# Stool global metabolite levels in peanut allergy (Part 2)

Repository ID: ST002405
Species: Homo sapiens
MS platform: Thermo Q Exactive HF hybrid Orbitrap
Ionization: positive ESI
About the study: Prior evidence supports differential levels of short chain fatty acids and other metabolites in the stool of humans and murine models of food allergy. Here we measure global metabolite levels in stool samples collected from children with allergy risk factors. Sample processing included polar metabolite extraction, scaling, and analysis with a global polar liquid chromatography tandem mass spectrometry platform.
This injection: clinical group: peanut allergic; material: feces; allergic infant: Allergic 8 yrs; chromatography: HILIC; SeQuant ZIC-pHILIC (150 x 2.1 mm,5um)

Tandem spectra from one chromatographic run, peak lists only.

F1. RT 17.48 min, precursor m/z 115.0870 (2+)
70.066=100; 97.077=4; 115.087=26

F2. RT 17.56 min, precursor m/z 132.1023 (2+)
54.119=6; 69.071=8; 70.066=9; 76.035=6; 76.126=6; 79.375=6; 79.525=5; 79.571=6; 86.097=100; 86.915=6; 86.994=5; 96.082=27; 114.091=6; 132.102=93

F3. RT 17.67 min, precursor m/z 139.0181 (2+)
56.966=100; 64.407=17; 70.050=17; 72.974=18; 76.139=19; 77.935=17; 79.406=17; 79.429=18; 86.773=17; 96.212=19; 107.866=25; 154.384=18; 154.397=20; 154.411=21

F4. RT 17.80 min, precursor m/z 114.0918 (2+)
68.050=3; 69.071=7; 69.948=1; 72.891=1; 72.896=1; 75.978=1; 76.029=2; 76.036=1; 77.930=1; 79.055=8; 86.750=1; 96.081=5; 96.211=1; 114.092=100

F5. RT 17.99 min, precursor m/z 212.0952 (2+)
58.066=5; 59.050=1; 72.082=4; 88.076=2; 90.092=2; 123.012=3; 168.069=1; 212.095=100

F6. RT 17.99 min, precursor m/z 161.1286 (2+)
70.066=100; 72.082=5; 84.081=8; 130.086=83; 144.102=12; 153.604=2; 161.128=15

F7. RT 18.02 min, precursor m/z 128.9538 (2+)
62.983=20; 76.012=3; 77.935=2; 79.318=2; 79.355=2; 79.447=2; 82.870=2; 82.924=2; 86.353=2; 86.681=2; 86.725=2; 86.733=2; 121.770=2; 128.954=100

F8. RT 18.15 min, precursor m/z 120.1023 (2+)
67.055=9; 72.783=8; 72.878=8; 72.903=7; 77.934=8; 79.248=7; 82.920=8; 84.082=27; 85.066=100; 86.351=8; 86.508=8; 90.817=7; 102.092=12; 120.102=42

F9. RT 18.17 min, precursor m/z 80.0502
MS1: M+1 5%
53.039=1; 80.050=100

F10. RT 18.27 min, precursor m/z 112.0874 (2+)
68.050=6; 83.061=7; 95.061=100; 112.087=33

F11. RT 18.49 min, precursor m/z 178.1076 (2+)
72.859=3; 79.055=23; 79.353=3; 81.034=5; 83.050=3; 95.050=4; 97.065=10; 125.060=21; 142.086=5; 143.070=22; 154.302=3; 160.097=17; 161.081=4; 178.108=100

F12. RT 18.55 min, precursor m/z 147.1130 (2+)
67.168=4; 70.066=100; 72.869=4; 72.939=5; 76.051=4; 79.392=5; 79.465=5; 82.959=4; 86.766=4; 96.218=5; 107.869=4; 130.086=63; 147.112=7; 154.292=4

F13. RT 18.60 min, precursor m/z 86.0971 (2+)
67.045=1; 69.071=6; 69.809=1; 72.773=1; 72.777=1; 72.831=1; 75.906=1; 77.940=1; 79.212=1; 79.236=1; 79.241=1; 86.097=100; 95.050=1; 95.072=1

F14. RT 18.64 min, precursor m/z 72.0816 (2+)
54.124=1; 55.055=1; 64.411=1; 67.122=1; 69.761=1; 69.765=1; 69.792=1; 69.973=1; 72.082=100; 76.038=1; 77.938=1; 79.291=1; 82.707=1

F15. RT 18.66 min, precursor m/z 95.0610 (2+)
67.043=1; 68.050=20; 69.859=1; 72.772=2; 72.787=1; 75.914=1; 75.945=1; 76.111=1; 77.941=1; 79.251=2; 79.261=1; 82.808=2; 86.732=1; 95.061=100

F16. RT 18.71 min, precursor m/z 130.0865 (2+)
70.066=100; 79.090=2; 84.082=5; 130.086=45

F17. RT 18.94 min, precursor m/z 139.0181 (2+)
56.966=100; 70.696=19; 72.690=20; 72.701=19; 75.816=20; 75.820=22; 75.827=21; 75.866=19; 79.152=26; 79.201=22; 82.716=26; 86.511=22; 90.580=20; 104.676=22

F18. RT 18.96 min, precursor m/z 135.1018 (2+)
70.693=19; 72.882=19; 72.980=18; 73.066=100; 76.024=20; 76.076=18; 76.182=26; 79.468=18; 79.533=24; 86.736=19; 86.820=18; 86.928=18; 91.022=19; 96.221=19

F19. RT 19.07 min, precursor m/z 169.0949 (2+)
58.931=5; 75.533=5; 77.936=5; 78.852=7; 78.857=7; 82.395=6; 82.400=6; 86.187=6; 90.241=6; 94.589=6; 128.954=5; 134.060=15; 152.071=49; 169.095=100

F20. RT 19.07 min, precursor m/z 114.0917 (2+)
55.055=2; 69.071=6; 69.727=1; 72.658=2; 72.662=2; 72.727=1; 72.732=1; 75.788=1; 79.055=7; 79.108=2; 79.114=2; 96.081=6; 107.869=2; 114.092=100

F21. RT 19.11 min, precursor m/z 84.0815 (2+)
56.050=17; 67.055=1; 69.683=1; 69.709=1; 69.842=1; 72.602=1; 72.642=1; 72.671=1; 75.795=1; 75.939=1; 79.124=1; 84.081=100; 86.482=1; 96.218=1

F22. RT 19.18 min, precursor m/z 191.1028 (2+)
56.050=6; 76.363=2; 84.081=100; 129.102=4; 130.086=71; 147.113=27; 154.599=2; 191.102=12

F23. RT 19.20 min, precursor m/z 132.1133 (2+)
55.055=12; 72.082=60; 72.826=7; 72.871=8; 75.988=7; 76.025=9; 79.340=7; 82.892=7; 82.933=7; 84.082=11; 86.097=98; 86.744=10; 98.061=69; 115.087=100

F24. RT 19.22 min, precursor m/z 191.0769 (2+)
56.050=5; 84.081=100; 128.071=2; 129.102=5; 130.087=64; 147.113=23; 154.670=2; 191.077=83

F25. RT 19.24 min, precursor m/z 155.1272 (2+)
60.057=3; 90.095=100; 137.104=54; 155.127=11

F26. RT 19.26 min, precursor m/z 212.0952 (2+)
58.066=5; 59.050=1; 72.082=4; 88.076=1; 90.092=3; 123.011=3; 168.069=1; 212.095=100

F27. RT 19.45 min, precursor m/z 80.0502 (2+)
53.040=1; 80.050=100

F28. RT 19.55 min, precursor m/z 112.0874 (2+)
68.050=7; 83.061=8; 95.061=100; 112.087=36

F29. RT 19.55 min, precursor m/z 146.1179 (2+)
67.055=14; 72.082=14; 72.599=5; 75.719=4; 79.150=4; 79.246=5; 86.356=5; 86.616=5; 91.055=20; 93.070=38; 96.214=5; 111.081=32; 129.091=15; 146.118=100

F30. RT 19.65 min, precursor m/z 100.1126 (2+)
55.055=67; 56.050=19; 64.410=6; 72.436=6; 75.544=5; 78.767=7; 78.779=7; 82.066=10; 82.281=6; 82.411=6; 83.086=100; 86.355=6; 96.218=7; 100.113=39

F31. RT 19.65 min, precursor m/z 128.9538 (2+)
62.983=26; 72.695=4; 77.756=3; 77.945=3; 79.229=3; 82.541=3; 84.081=27; 86.366=4; 96.230=4; 100.058=3; 107.885=3; 121.794=4; 128.954=100; 131.898=3

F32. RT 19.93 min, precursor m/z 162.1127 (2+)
72.901=5; 79.055=82; 79.361=6; 79.372=6; 81.071=46; 83.050=6; 85.066=17; 86.750=6; 91.055=13; 109.065=23; 127.075=56; 144.102=7; 145.086=34; 162.112=100

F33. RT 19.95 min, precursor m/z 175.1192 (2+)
60.057=30; 69.847=2; 70.066=74; 72.806=2; 79.275=2; 79.383=2; 79.413=2; 86.361=2; 112.087=3; 116.071=26; 130.098=13; 157.109=3; 158.092=13; 175.119=100

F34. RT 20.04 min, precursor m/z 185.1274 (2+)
64.051=32; 75.076=71; 75.736=2; 77.092=2; 79.056=3; 79.062=2; 82.579=2; 86.406=2; 96.226=2; 122.085=22; 132.154=2; 138.106=11; 167.103=9; 185.127=100

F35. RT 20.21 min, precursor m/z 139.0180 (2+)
56.966=100; 64.413=15; 70.693=15; 72.930=18; 72.975=14; 76.141=15; 76.168=14; 79.373=19; 79.474=14; 86.746=16; 86.915=15; 154.253=19; 154.267=17; 154.284=18

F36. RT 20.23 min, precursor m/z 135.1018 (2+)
58.932=25; 70.692=27; 73.065=100; 75.379=25; 78.691=25; 78.767=18; 78.831=31; 86.001=18; 91.813=18; 107.872=27; 109.493=21; 121.097=17; 121.772=20; 132.457=21

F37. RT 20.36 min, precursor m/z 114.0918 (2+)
68.050=2; 69.071=6; 69.740=1; 72.619=1; 72.645=2; 72.650=2; 75.730=1; 75.771=1; 79.055=9; 79.068=1; 79.104=1; 96.081=6; 107.875=1; 114.092=100

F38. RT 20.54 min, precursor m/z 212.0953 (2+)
58.066=5; 59.050=1; 72.082=4; 88.077=1; 90.092=3; 123.011=3; 168.069=1; 212.095=100

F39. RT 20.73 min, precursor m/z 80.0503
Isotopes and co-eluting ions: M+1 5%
53.040=2; 80.050=100

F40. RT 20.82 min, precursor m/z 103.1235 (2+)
54.121=3; 69.071=9; 69.768=2; 72.667=2; 75.855=2; 75.957=3; 77.753=2; 77.936=2; 79.329=2; 82.863=3; 82.893=2; 86.097=100; 100.289=2; 121.775=2

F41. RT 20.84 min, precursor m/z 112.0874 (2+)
68.050=6; 83.061=7; 95.061=100; 112.087=31

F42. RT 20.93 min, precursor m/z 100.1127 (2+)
54.124=5; 55.055=55; 56.050=13; 64.412=4; 69.813=5; 72.779=5; 77.937=5; 79.247=4; 82.066=4; 82.814=4; 83.086=100; 86.508=4; 100.113=29; 116.084=4

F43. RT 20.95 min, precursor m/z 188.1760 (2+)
58.066=3; 72.082=100; 74.948=3; 74.969=2; 75.065=3; 78.363=3; 78.369=2; 81.776=3; 85.532=3; 100.076=60; 117.103=17; 171.150=49; 184.471=3; 188.176=80

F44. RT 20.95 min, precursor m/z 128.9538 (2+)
62.983=22; 72.404=3; 72.427=2; 72.445=2; 75.517=2; 78.797=2; 78.803=3; 78.816=2; 78.841=2; 78.883=2; 86.148=2; 94.530=2; 128.954=100; 131.540=2

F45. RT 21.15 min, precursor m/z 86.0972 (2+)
58.066=2; 66.912=1; 69.071=6; 69.769=1; 69.806=1; 72.725=1; 72.746=2; 72.751=1; 75.876=1; 79.047=1; 79.188=1; 82.694=1; 86.097=100; 94.995=1

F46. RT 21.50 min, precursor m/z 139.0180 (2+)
56.966=100; 69.847=14; 72.770=14; 75.871=15; 75.930=16; 77.942=14; 79.203=17; 79.237=20; 79.260=14; 79.265=18; 79.295=16; 82.858=15; 104.743=17; 107.875=14

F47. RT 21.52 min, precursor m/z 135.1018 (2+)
64.413=14; 72.686=19; 73.066=100; 77.810=15; 79.142=14; 79.167=15; 82.721=15; 82.727=14; 82.750=14; 82.807=15; 86.526=15; 86.557=15; 89.061=16; 100.233=14

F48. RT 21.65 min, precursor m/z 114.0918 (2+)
64.414=1; 67.049=1; 69.071=6; 70.694=1; 72.676=1; 75.809=1; 79.055=7; 79.132=1; 79.192=1; 86.361=1; 86.484=1; 95.070=1; 96.081=4; 114.092=100

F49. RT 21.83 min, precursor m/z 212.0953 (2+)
58.066=5; 59.050=1; 72.082=3; 88.076=1; 90.092=3; 123.011=3; 168.069=1; 212.095=100

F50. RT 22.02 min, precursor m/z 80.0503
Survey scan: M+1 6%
53.039=2; 80.050=100

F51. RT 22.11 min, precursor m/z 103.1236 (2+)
69.071=7; 69.768=2; 69.796=2; 72.730=4; 72.735=2; 75.858=2; 79.193=4; 82.753=2; 86.097=100

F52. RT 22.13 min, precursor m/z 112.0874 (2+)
68.050=7; 83.061=8; 95.061=100; 112.087=36

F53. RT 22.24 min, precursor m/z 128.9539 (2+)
61.975=2; 62.983=25; 64.413=2; 72.693=2; 72.726=2; 75.816=2; 79.149=3; 79.187=2; 79.213=2; 86.360=2; 86.505=2; 107.875=2; 121.782=2; 128.954=100

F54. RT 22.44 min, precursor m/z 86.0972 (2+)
69.071=6; 69.698=1; 70.699=1; 72.631=1; 72.656=1; 72.721=1; 75.687=1; 75.713=1; 75.753=1; 75.802=1; 79.085=1; 79.188=1; 82.668=1; 86.097=100

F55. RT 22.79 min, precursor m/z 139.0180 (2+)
56.966=100; 72.794=21; 72.843=20; 72.868=22; 75.923=24; 75.967=24; 75.975=21; 75.979=23; 77.936=24; 79.263=25; 79.318=30; 79.341=24; 154.092=25; 154.106=28

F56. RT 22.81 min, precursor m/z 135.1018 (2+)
64.411=17; 72.724=16; 72.742=17; 73.065=100; 75.847=17; 75.870=18; 79.198=16; 79.204=21; 79.223=17; 86.545=21; 86.562=17; 95.002=20; 95.034=16; 96.220=17

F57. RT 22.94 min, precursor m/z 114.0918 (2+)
69.071=6; 70.687=1; 72.503=2; 72.575=1; 78.805=2; 78.899=2; 79.055=7; 86.352=2; 96.081=5; 97.066=1; 107.865=1; 114.092=100; 121.769=2; 132.023=2

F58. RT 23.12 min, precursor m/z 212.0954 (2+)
58.066=5; 59.050=1; 70.066=1; 72.082=3; 88.076=2; 90.092=4; 123.011=3; 168.070=1; 212.095=100

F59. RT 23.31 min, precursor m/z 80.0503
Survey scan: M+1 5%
53.040=1; 80.050=100

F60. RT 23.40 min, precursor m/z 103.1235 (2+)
69.071=9; 86.097=100

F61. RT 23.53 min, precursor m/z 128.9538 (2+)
58.932=3; 62.983=21; 69.835=2; 69.889=2; 72.776=3; 72.833=2; 75.906=2; 77.937=2; 79.189=2; 79.236=2; 79.242=3; 86.355=2; 99.876=2; 128.954=100

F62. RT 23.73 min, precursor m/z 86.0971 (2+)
58.066=1; 64.409=1; 69.071=5; 69.648=1; 69.922=1; 70.690=1; 72.618=1; 72.635=1; 72.794=1; 72.858=1; 75.718=1; 79.058=1; 86.097=100; 90.447=1

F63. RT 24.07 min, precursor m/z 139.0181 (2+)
56.966=100; 58.928=19; 72.732=19; 72.803=25; 72.845=22; 75.856=19; 75.879=24; 75.980=19; 77.935=19; 79.270=25; 79.318=19; 86.639=19; 154.182=28; 159.047=18

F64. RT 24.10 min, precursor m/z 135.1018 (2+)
58.935=18; 72.801=27; 72.809=18; 73.066=100; 75.934=19; 75.941=19; 77.943=23; 79.268=24; 79.273=19; 82.833=19; 82.842=18; 90.680=18; 96.227=21; 107.881=20

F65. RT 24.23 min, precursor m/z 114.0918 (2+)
64.392=1; 67.014=1; 69.071=5; 72.713=1; 72.811=1; 79.055=7; 79.171=1; 82.764=1; 86.355=1; 96.081=5; 97.065=1; 114.092=100; 121.773=1; 132.165=1

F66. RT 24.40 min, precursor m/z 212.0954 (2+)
58.066=6; 59.050=1; 72.082=3; 88.076=1; 90.092=3; 123.011=3; 212.095=100

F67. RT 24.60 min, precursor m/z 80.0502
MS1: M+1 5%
53.040=2; 80.050=100

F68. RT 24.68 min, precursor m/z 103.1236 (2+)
69.071=9; 86.097=100

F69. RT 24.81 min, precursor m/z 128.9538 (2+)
62.983=21; 64.407=2; 72.728=3; 72.789=2; 72.829=3; 77.934=3; 79.187=3; 79.261=2; 79.292=2; 79.323=2; 86.568=2; 86.631=2; 86.684=2; 128.954=100

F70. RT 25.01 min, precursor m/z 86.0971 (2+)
67.055=1; 69.071=5; 69.822=1; 70.685=1; 72.584=1; 72.759=1; 75.720=1; 77.931=1; 79.226=1; 86.097=100; 96.211=1

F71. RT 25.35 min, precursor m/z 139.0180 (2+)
56.966=100; 70.697=15; 72.947=15; 72.981=13; 75.941=15; 75.949=14; 79.431=14; 82.743=13; 86.364=15; 86.444=16; 96.226=14; 107.879=18; 154.171=15; 159.065=15

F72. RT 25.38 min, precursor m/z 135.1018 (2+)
64.413=16; 69.827=14; 72.723=18; 72.901=15; 72.918=15; 73.066=100; 75.845=17; 79.177=18; 79.231=15; 82.809=14; 82.814=15; 101.800=14; 104.976=15; 154.144=24

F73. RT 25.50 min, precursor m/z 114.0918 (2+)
64.532=1; 69.071=5; 72.702=1; 72.855=2; 75.982=1; 75.989=2; 77.937=1; 79.055=8; 79.323=1; 79.330=2; 86.669=1; 96.081=4; 96.219=2; 114.092=100

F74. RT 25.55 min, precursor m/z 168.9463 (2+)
62.983=6; 72.861=2; 77.944=2; 79.437=2; 128.954=100; 134.060=2; 152.071=10; 154.211=2

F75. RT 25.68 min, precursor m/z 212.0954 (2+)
58.066=6; 72.082=4; 88.077=1; 90.092=2; 123.011=3; 168.069=1; 212.095=100

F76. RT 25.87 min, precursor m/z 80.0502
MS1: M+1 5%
53.039=2; 80.050=100

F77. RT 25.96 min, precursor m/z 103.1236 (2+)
69.071=9; 86.097=100

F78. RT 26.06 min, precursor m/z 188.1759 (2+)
67.104=2; 72.082=100; 72.734=2; 72.809=2; 72.814=2; 75.944=3; 79.255=2; 86.360=3; 95.098=2; 100.076=59; 117.102=16; 154.089=2; 171.149=45; 188.176=58

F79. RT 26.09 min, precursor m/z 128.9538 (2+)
58.936=1; 62.983=19; 72.705=1; 72.809=1; 75.941=1; 79.230=1; 79.341=1; 82.843=1; 86.361=1; 86.596=1; 86.653=1; 86.718=1; 90.670=1; 128.954=100

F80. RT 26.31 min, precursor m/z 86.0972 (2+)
64.513=1; 69.071=6; 69.842=1; 69.884=1; 69.890=1; 72.702=1; 72.781=1; 75.909=1; 76.001=1; 77.944=1; 79.192=1; 82.823=1; 82.881=1; 86.097=100

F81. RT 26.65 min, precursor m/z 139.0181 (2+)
56.966=100; 64.435=25; 73.232=24; 75.900=28; 75.988=39; 79.181=23; 79.192=30; 79.205=30; 86.358=30; 86.548=23; 86.703=30; 90.382=25; 121.779=28; 154.169=28

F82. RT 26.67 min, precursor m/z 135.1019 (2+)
69.831=19; 72.749=18; 72.753=19; 72.770=23; 73.066=100; 75.899=19; 77.936=19; 79.210=25; 79.234=19; 79.317=20; 86.595=21; 86.601=20; 90.669=20; 107.868=23

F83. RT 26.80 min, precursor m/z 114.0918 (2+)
69.071=5; 70.701=1; 72.782=1; 72.863=1; 72.894=1; 75.908=1; 76.027=1; 76.047=1; 76.056=1; 79.055=8; 86.750=1; 86.773=1; 96.082=6; 114.092=100

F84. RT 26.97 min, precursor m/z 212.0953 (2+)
58.066=5; 59.050=1; 72.082=5; 88.077=1; 90.092=3; 123.012=3; 168.069=1; 212.095=100

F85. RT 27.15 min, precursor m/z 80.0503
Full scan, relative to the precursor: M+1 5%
53.040=2; 80.050=100

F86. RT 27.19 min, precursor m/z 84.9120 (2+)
69.688=1; 72.620=1; 84.912=100

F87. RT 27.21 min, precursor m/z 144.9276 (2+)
62.930=42; 69.775=6; 72.845=9; 72.868=6; 75.838=6; 79.195=7; 79.243=7; 79.321=7; 86.097=7; 95.155=7; 121.966=100; 132.114=6; 144.928=80; 154.102=6

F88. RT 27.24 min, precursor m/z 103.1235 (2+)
69.071=9; 86.097=100

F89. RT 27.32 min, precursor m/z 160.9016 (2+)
69.848=1; 72.789=1; 75.867=1; 75.916=2; 79.254=2; 86.362=1; 86.621=1; 86.632=1; 86.648=1; 107.878=1; 121.780=2; 129.419=1; 156.329=1; 160.902=100

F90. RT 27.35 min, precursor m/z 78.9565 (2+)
63.999=13; 67.109=14; 69.817=14; 69.900=15; 72.681=14; 72.727=13; 72.788=15; 72.822=20; 72.853=13; 75.951=15; 75.976=16; 78.956=100; 86.619=14; 96.224=14

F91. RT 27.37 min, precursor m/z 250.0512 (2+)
69.981=3; 72.877=3; 76.011=3; 76.081=3; 76.085=3; 79.408=3; 79.426=3; 79.430=3; 86.360=3; 86.845=3; 96.223=3; 160.967=48; 218.602=3; 250.051=100
